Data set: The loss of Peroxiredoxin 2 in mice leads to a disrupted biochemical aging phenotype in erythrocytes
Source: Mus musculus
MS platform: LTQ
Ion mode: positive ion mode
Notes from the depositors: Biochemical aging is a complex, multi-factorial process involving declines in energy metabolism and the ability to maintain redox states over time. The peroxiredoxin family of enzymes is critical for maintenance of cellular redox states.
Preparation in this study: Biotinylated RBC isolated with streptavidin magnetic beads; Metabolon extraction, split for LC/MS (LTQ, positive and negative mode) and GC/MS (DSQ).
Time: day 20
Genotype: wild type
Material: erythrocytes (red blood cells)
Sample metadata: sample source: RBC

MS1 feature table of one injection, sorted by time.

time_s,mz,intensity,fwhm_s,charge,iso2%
213,583.0,8.3e3,3,-,-
213,437.1,7.8e3,4,-,-
213,467.4,6.6e3,4,-,-
213,108.2,6.3e3,5,-,-
213,566.1,6.1e3,2,-,-
213,315.0,4.7e4,2,-,-
213,381.8,3.5e4,2,-,-
213,359.6,3.4e4,3,-,-
213,612.0,3.2e4,3,1,-
213,594.0,3.1e4,2,-,-
213,233.0,3.0e4,3,-,-
213,449.7,2.9e4,2,-,-
213,227.2,2.6e4,4,-,-
213,145.1,2.6e4,10,-,-
213,220.1,2.2e4,3,-,-
213,365.1,1.2e4,2,-,-
213,456.2,1.1e4,4,-,-
213,591.2,1.1e4,2,-,-
213,342.2,1.0e4,4,-,-
213,835.8,9.6e3,2,-,-
213,605.8,9.4e3,2,-,-
213,833.9,6.6e3,3,-,-
214,445.0,6.3e4,4,-,-
214,219.1,5.8e4,3,-,-
214,425.2,5.7e4,3,-,-
214,596.9,4.6e4,2,1,-
214,427.2,4.6e4,2,-,-
214,415.1,3.6e4,2,-,-
214,137.2,3.4e4,6,-,-
214,316.1,2.8e4,3,-,-
214,422.2,2.8e4,1,-,-
214,428.2,2.5e4,3,-,-
214,358.4,2.1e4,2,-,-
214,430.2,1.9e4,3,-,-
214,420.1,1.8e4,3,1,-
214,407.0,1.7e4,2,-,-
214,398.2,1.6e4,2,-,-
214,337.2,1.5e4,2,-,-
214,602.9,1.3e4,2,-,-
214,321.1,1.3e4,4,-,-
214,400.1,1.2e4,2,-,-
214,536.0,9.5e3,3,-,-
214,759.8,8.8e3,2,-,-
214,520.2,8.8e3,3,1,-
214,339.2,8.4e3,2,-,-
214,373.3,8.1e3,3,-,-
214,609.3,8.1e3,3,-,-
214,605.2,7.9e3,2,-,-
214,537.2,7.3e3,4,-,-
214,423.1,5.7e4,3,-,-
214,134.2,5.6e4,2,-,-
214,611.0,3.4e4,3,-,-
214,430.7,2.6e4,3,-,-
214,431.9,2.2e4,2,-,-
214,225.1,2.1e4,42,-,-
214,399.2,2.0e4,4,-,-
214,289.1,1.8e4,8,-,-
214,335.3,1.7e4,1,-,-
214,307.2,1.1e4,2,-,-
214,601.0,9.5e3,2,-,-
214,602.1,9.0e3,2,-,-
214,452.2,8.1e3,3,-,-
214,454.9,7.0e3,5,-,-
214,559.2,6.4e3,3,-,-
214,443.9,1.9e4,2,-,-
214,265.1,1.7e4,4,-,-
214,354.3,1.6e4,3,-,-
214,307.0,1.4e4,9,-,-
214,409.1,1.4e4,3,-,-
214,140.2,1.1e4,4,-,-
214,374.6,1.1e4,2,-,-
214,577.3,8.0e3,2,-,-
214,363.1,7.2e3,4,-,-
214,442.6,7.0e3,4,-,-
215,310.9,2.2e4,2,-,-
215,311.9,2.1e4,6,-,-
215,812.0,1.4e4,4,-,-
215,306.4,1.4e4,5,-,-
215,696.3,1.3e4,2,-,-
215,285.2,1.3e4,5,-,-
215,413.4,1.3e4,5,-,-
215,357.8,1.2e4,2,-,-
215,310.0,1.1e4,10,-,-
215,295.3,1.1e4,3,-,-
215,332.1,1.0e4,3,-,-
215,266.1,9.1e3,5,-,-
215,486.2,7.3e3,2,1,-
215,443.1,7.1e3,3,-,-
215,548.1,7.0e3,3,-,-
215,388.1,6.3e3,2,-,-
215,367.3,6.3e3,5,-,-
215,297.9,2.4e4,2,-,-
215,296.1,2.3e4,3,-,-
215,297.0,1.9e4,7,-,-
215,357.2,1.7e4,2,-,-
215,309.1,1.3e4,4,-,-
215,466.1,6.7e3,3,-,-
215,453.1,6.4e3,3,-,-
216,364.2,1.6e4,1,-,-
216,441.1,8.5e3,3,-,-
216,710.3,6.1e3,2,-,-
216,359.0,6.0e3,4,-,-
217,322.2,6.0e4,2,-,-
217,411.0,4.0e4,6,-,-
217,327.2,2.0e4,2,-,-
217,343.2,1.5e4,2,-,-
217,305.1,1.2e4,3,-,-
217,338.1,7.6e3,3,-,-
217,328.2,1.0e4,10,-,-
217,344.1,9.5e3,2,-,-
217,468.1,6.2e3,7,-,-
217,347.6,6.1e3,5,-,-
218,124.1,5.6e4,38,1,-
218,805.3,6.5e3,2,-,-
218,190.0,5.1e4,3,-,-
218,410.1,2.1e4,3,-,-
218,535.9,6.4e3,3,-,-
219,379.2,2.6e4,2,-,-
219,378.1,1.2e4,2,-,-
219,740.3,1.2e4,2,1,13
219,371.1,1.1e4,5,-,-
219,336.3,7.9e3,8,-,-
219,341.2,6.8e3,4,-,-
219,463.9,6.3e4,2,1,13
219,386.2,1.2e4,3,-,-
219,453.7,9.5e3,6,-,-
219,370.7,7.0e3,2,-,-
220,164.1,4.0e4,59,-,-
220,411.9,3.6e4,13,-,-
220,485.1,6.6e3,3,-,-
220,170.1,2.6e4,41,-,-
220,478.1,8.8e3,2,-,-
220,520.0,8.2e3,6,-,-
221,349.1,6.1e3,5,-,-
221,233.3,2.3e4,5,-,-
222,360.0,1.7e4,2,-,-
222,361.0,7.0e3,2,-,-
222,369.1,6.3e3,3,-,-
222,319.0,3.3e4,2,-,-
222,296.3,1.5e4,4,-,-
222,365.3,1.0e4,3,-,-
222,308.3,7.3e3,6,-,-
222,524.1,6.4e3,3,-,-
223,401.3,3.2e4,2,-,-
223,176.1,2.7e4,36,-,-
223,392.2,1.2e4,3,-,-
223,409.2,1.2e4,8,-,-
223,348.1,7.3e3,5,-,-
223,410.6,2.3e4,5,-,-
223,408.3,1.5e4,5,-,-
223,308.1,9.6e3,19,-,-
223,312.3,7.8e3,3,-,-
224,408.6,1.5e4,9,-,-
224,462.2,7.2e3,2,1,-
224,583.5,6.4e3,4,-,-
224,390.4,9.0e3,13,-,-
225,160.2,2.4e4,11,-,-
225,468.0,6.5e3,3,-,-
225,119.1,1.2e4,19,-,-
225,276.1,1.0e4,8,-,-
225,252.1,9.9e3,16,-,-
225,142.2,8.5e3,17,-,-
225,425.6,7.2e3,2,-,-
225,388.2,6.5e3,3,-,-
226,143.2,2.4e4,13,-,-
226,416.1,8.3e3,6,-,-
226,370.4,7.7e3,3,-,-
226,375.4,7.3e3,2,-,-
226,366.3,6.2e3,2,-,-
226,321.2,4.4e4,2,1,-
226,423.1,2.8e4,2,1,-
226,315.3,2.4e4,2,-,-
226,358.1,8.4e3,3,-,-
227,121.2,1.5e4,23,-,-
227,430.3,1.5e4,2,-,-
227,338.1,8.3e3,2,-,-
227,415.3,6.8e3,7,-,-
227,462.2,1.0e4,3,1,-
228,101.2,5.3e4,2,-,-
228,133.1,2.2e4,91,-,-
228,163.1,4.4e4,8,-,-
228,379.1,1.3e4,2,-,-
228,360.1,8.3e3,5,-,-
229,411.4,5.6e4,6,-,-
229,378.0,2.9e4,2,-,-
229,377.0,2.8e4,2,-,-
229,376.0,1.7e4,3,-,-
229,360.3,8.9e3,3,-,-
229,361.2,8.5e3,2,-,-
229,441.4,6.1e3,3,-,-
229,259.1,2.6e4,2,-,-
229,319.1,1.8e4,2,-,-
229,162.1,1.5e4,34,-,-
229,105.1,1.5e4,39,-,-
229,301.9,1.1e4,4,-,-
229,357.3,7.8e3,8,-,-
229,333.2,6.2e3,9,-,-
229,445.4,2.6e4,2,-,-
229,367.4,8.6e3,5,-,-
229,384.3,7.9e3,15,-,-
229,454.8,7.4e3,2,-,-
230,172.3,3.6e4,17,-,-
230,411.8,3.1e4,4,-,-
230,445.1,1.3e4,3,-,-
230,444.0,9.1e3,2,-,-
230,349.2,7.0e3,4,-,-
230,445.9,6.4e3,3,-,-
230,375.4,6.2e3,5,-,-
230,432.2,1.1e4,2,-,-
230,434.2,8.9e3,2,-,-
231,413.2,8.4e3,7,-,-
231,368.4,7.6e3,3,-,-
231,810.9,1.2e4,7,-,-
231,458.2,9.5e3,3,-,-
231,805.0,6.8e3,3,-,-
232,243.1,2.0e4,6,-,-
232,126.2,7.7e3,12,-,-
232,359.6,7.6e3,5,-,-
232,458.8,7.4e3,2,-,-
232,372.3,7.0e3,3,-,-
232,435.8,6.8e3,4,-,-
233,233.2,2.9e4,10,-,-
233,228.0,2.3e4,3,-,-
233,810.3,8.9e3,6,-,-
234,376.3,7.3e3,2,-,-
234,342.1,6.2e3,7,-,-
234,811.1,1.7e4,5,-,-
234,453.4,7.3e3,2,-,-
234,404.2,6.2e3,7,-,-
234,380.0,6.2e3,4,-,-
234,372.2,6.1e3,5,-,-
234,436.2,7.6e3,2,-,-
234,403.2,6.9e3,5,-,-
235,411.6,4.0e4,3,1,-
235,211.1,3.8e4,3,-,-
235,189.1,2.8e4,7,-,-
235,310.1,1.0e4,7,-,-
235,336.3,8.1e3,7,-,-
235,242.1,3.1e4,2,-,-
235,489.4,3.0e4,2,1,-
235,409.9,1.7e4,2,-,-
235,236.1,1.6e4,16,-,-
235,264.1,1.2e4,3,-,-
235,481.0,7.5e3,3,-,-
236,306.0,9.1e3,6,-,-
236,487.7,7.9e3,2,-,-
236,496.5,7.6e3,2,-,-
236,340.3,6.6e3,9,-,-
236,400.3,6.5e3,8,-,-
236,350.4,6.1e3,6,-,-
236,244.1,2.1e4,2,-,-
236,497.1,7.3e3,2,-,-
236,416.2,6.7e3,7,-,-
236,326.3,1.8e4,3,-,-
236,303.2,1.6e4,3,-,-
236,318.2,1.5e4,4,-,-
237,320.0,2.9e4,2,-,-
237,319.0,2.9e4,3,-,-
237,302.1,2.6e4,2,-,-
237,321.0,1.8e4,2,-,-
237,304.0,1.5e4,7,-,-
237,386.3,6.6e3,7,-,-
237,301.1,2.3e4,3,-,-
237,318.7,1.8e4,4,-,-
237,427.1,8.7e3,9,-,-
237,334.3,7.2e3,4,-,-
237,388.2,7.0e3,5,-,-
238,222.0,3.3e4,3,-,-
238,178.1,2.4e4,77,-,-
238,221.1,1.4e4,5,-,-
238,804.9,7.2e3,3,-,-
238,510.0,6.5e3,3,-,-
238,190.1,4.4e4,4,-,-
238,227.1,3.4e4,4,-,-
238,511.3,2.1e4,2,1,-
238,267.2,1.1e4,22,-,-
238,154.2,8.5e3,35,-,-
239,471.1,4.9e4,2,1,-
239,518.5,1.3e4,2,1,-
239,238.1,1.1e4,14,-,-
239,322.3,1.0e4,10,-,-
239,156.2,9.5e3,9,-,-
239,186.1,5.3e4,31,-,-
239,191.1,2.2e4,36,-,-
239,309.1,1.3e4,6,-,-
239,390.4,8.8e3,4,-,-
239,338.4,7.4e3,2,-,-
239,495.8,7.3e3,3,-,-
240,333.1,1.3e4,2,-,-
240,520.6,6.7e3,2,-,-
240,403.1,6.7e3,2,-,-
241,331.1,2.0e4,12,-,-
241,533.3,1.6e4,2,1,-
241,337.0,8.7e3,9,-,-
241,540.4,7.8e3,4,-,-
241,411.1,4.3e4,14,-,-
241,540.1,1.0e4,3,1,-
241,332.1,7.8e3,15,-,-
241,363.4,7.0e3,2,-,-
241,425.6,9.9e3,2,-,-
241,282.2,8.3e3,13,-,-
242,208.3,2.4e4,5,-,-
242,409.0,1.4e4,15,-,-
242,248.1,1.1e4,21,-,-
243,555.4,2.8e4,2,1,-
243,359.2,2.7e4,2,1,-
243,361.2,1.4e4,2,-,-
243,343.6,6.3e3,5,-,-
243,389.3,6.1e3,6,-,-
243,312.2,3.1e4,2,-,-
243,321.2,9.3e3,4,-,-
244,562.1,1.2e4,2,1,-
244,474.8,9.6e3,2,-,-
244,416.2,7.2e3,6,-,-
244,276.1,8.7e3,17,-,-
244,410.4,2.3e4,8,-,-
244,254.1,2.3e4,3,-,-
244,268.1,1.9e4,3,-,-
245,453.9,1.8e4,17,-,-
245,425.9,1.4e4,5,-,-
245,810.5,1.1e4,7,-,-
245,584.3,7.9e3,2,1,-
245,478.4,6.8e3,4,-,-
245,349.2,6.7e3,5,-,-
246,356.2,1.2e4,4,-,-
246,144.2,1.1e4,40,-,-
246,390.5,8.9e3,3,-,-
246,499.0,7.5e3,3,-,-
246,356.1,4.7e4,3,1,12
246,413.1,1.5e4,3,-,-
246,411.3,4.9e4,7,-,-
246,155.1,3.6e4,15,-,-
246,333.1,9.3e3,6,-,-
246,336.2,9.1e3,5,-,-
246,355.2,8.0e3,12,-,-
247,599.3,1.8e4,2,-,-
247,606.4,1.1e4,2,-,-
247,328.2,8.8e3,5,-,-
247,387.2,7.6e3,6,-,-
248,367.3,8.0e3,5,-,-
248,414.3,7.6e3,6,-,-
248,371.3,7.0e3,2,-,-
248,270.1,3.4e4,2,-,-
248,286.1,1.9e4,3,-,-
248,292.1,1.6e4,2,-,-
248,305.2,9.2e3,9,-,-
248,415.1,7.7e3,4,-,-
249,425.5,9.2e3,6,-,-
249,621.4,1.5e4,1,1,-
249,409.2,1.3e4,2,-,-
249,373.2,1.1e4,2,-,-
249,368.2,9.1e3,3,-,-
249,621.9,8.4e3,2,1,-
249,476.0,7.2e3,3,-,-
249,813.1,6.5e3,5,-,-
249,440.1,6.4e3,10,-,-
249,347.2,1.5e4,2,-,-
249,308.1,8.6e3,14,-,-
249,277.1,8.4e3,6,-,-
249,341.3,8.1e3,5,-,-
249,360.2,7.4e3,3,-,-
249,450.0,6.2e3,1,1,-
250,218.1,4.9e4,2,-,-
250,412.1,2.2e4,5,-,-
250,302.1,1.7e4,5,-,-
250,605.6,7.6e3,3,-,-
251,253.3,3.6e4,2,-,-
251,255.1,3.5e4,2,-,-
251,226.1,2.3e4,2,-,-
251,407.4,1.5e4,23,-,-
251,643.4,1.1e4,2,-,-
252,390.0,5.5e4,2,-,-
252,315.1,1.9e4,2,-,-
252,406.6,6.1e3,3,-,-
252,329.6,2.1e4,6,-,-
252,408.8,1.5e4,8,-,-
252,392.1,1.2e4,4,-,-
252,303.1,1.1e4,6,-,-
252,502.1,7.0e3,3,-,-
252,374.3,1.1e4,3,-,-
252,642.8,7.2e3,2,-,-
252,475.6,6.7e3,4,-,-
253,593.1,4.0e4,2,1,-
253,672.7,1.6e4,3,1,-
253,665.5,8.2e3,3,-,-
253,462.0,8.0e3,5,1,-
253,458.3,6.6e3,2,-,-
253,834.4,6.1e3,2,-,-
253,670.9,5.4e4,2,-,-
253,411.7,4.6e4,18,1,-
253,833.4,6.8e3,2,-,-
253,378.1,6.7e3,4,-,-
253,650.2,1.1e4,2,1,26
253,946.6,7.6e3,2,-,-
253,445.5,7.3e3,2,-,-
253,425.2,7.3e3,4,-,-
253,363.1,6.9e3,4,-,-
254,406.2,1.4e4,2,-,-
254,433.3,4.3e4,2,1,-
254,350.1,7.9e3,4,-,-
